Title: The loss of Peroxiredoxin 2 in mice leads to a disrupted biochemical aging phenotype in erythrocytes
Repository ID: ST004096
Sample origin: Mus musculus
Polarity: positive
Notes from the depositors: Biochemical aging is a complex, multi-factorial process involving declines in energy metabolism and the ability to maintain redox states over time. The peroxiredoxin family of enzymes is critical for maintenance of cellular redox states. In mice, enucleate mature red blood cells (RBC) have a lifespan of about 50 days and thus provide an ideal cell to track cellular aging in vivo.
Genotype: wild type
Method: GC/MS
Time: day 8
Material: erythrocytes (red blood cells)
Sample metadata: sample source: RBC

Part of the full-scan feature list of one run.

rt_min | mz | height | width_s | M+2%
5.45 | 186.3 | 6.1e4 | 2 | -
5.46 | 82.2 | 7.5e4 | 2 | -
5.46 | 65.4 | 7.5e4 | 1 | -
5.46 | 85.7 | 7.4e4 | 3 | -
5.46 | 54.1 | 6.8e4 | 2 | -
5.46 | 86.2 | 1.9e5 | 1 | -
5.47 | 58.1 | 1.8e5 | 3 | -
5.48 | 51.1 | 6.7e4 | 1 | -
5.48 | 211.2 | 9.7e4 | 1 | -
5.48 | 280.7 | 6.9e4 | 2 | -
5.49 | 148.0 | 1.3e5 | 2 | -
5.49 | 146.0 | 8.2e4 | 3 | -
5.50 | 188.4 | 7.0e4 | 3 | -
5.50 | 66.0 | 7.5e4 | 1 | -
5.50 | 117.0 | 7.2e4 | 1 | -
5.51 | 148.6 | 6.5e4 | 3 | -
5.52 | 190.4 | 7.1e4 | 1 | -
5.52 | 68.7 | 6.8e4 | 2 | -
5.52 | 102.0 | 8.2e4 | 1 | -
5.54 | 119.8 | 8.2e4 | 2 | -
5.54 | 392.4 | 6.2e4 | 1 | -
5.55 | 392.1 | 1.1e5 | 2 | -
5.56 | 220.4 | 2.0e5 | 1 | -
5.56 | 206.4 | 1.8e5 | 2 | -
5.56 | 133.1 | 1.3e5 | 1 | -
5.56 | 205.9 | 8.1e4 | 2 | -
5.56 | 250.1 | 8.0e4 | 2 | -
5.56 | 211.2 | 7.4e4 | 1 | -
5.56 | 247.1 | 6.3e4 | 2 | -
5.56 | 117.2 | 6.3e4 | 1 | -
5.56 | 205.2 | 2.4e5 | 1 | -
5.56 | 191.1 | 2.1e5 | 2 | -
5.56 | 100.1 | 1.9e5 | 2 | -
5.56 | 208.1 | 1.9e5 | 4 | -
5.56 | 192.1 | 1.7e5 | 1 | -
5.56 | 249.2 | 1.6e5 | 1 | -
5.56 | 146.3 | 1.6e5 | 1 | -
5.56 | 209.1 | 1.6e5 | 2 | -
5.56 | 219.7 | 1.5e5 | 1 | -
5.56 | 189.1 | 1.3e5 | 1 | -
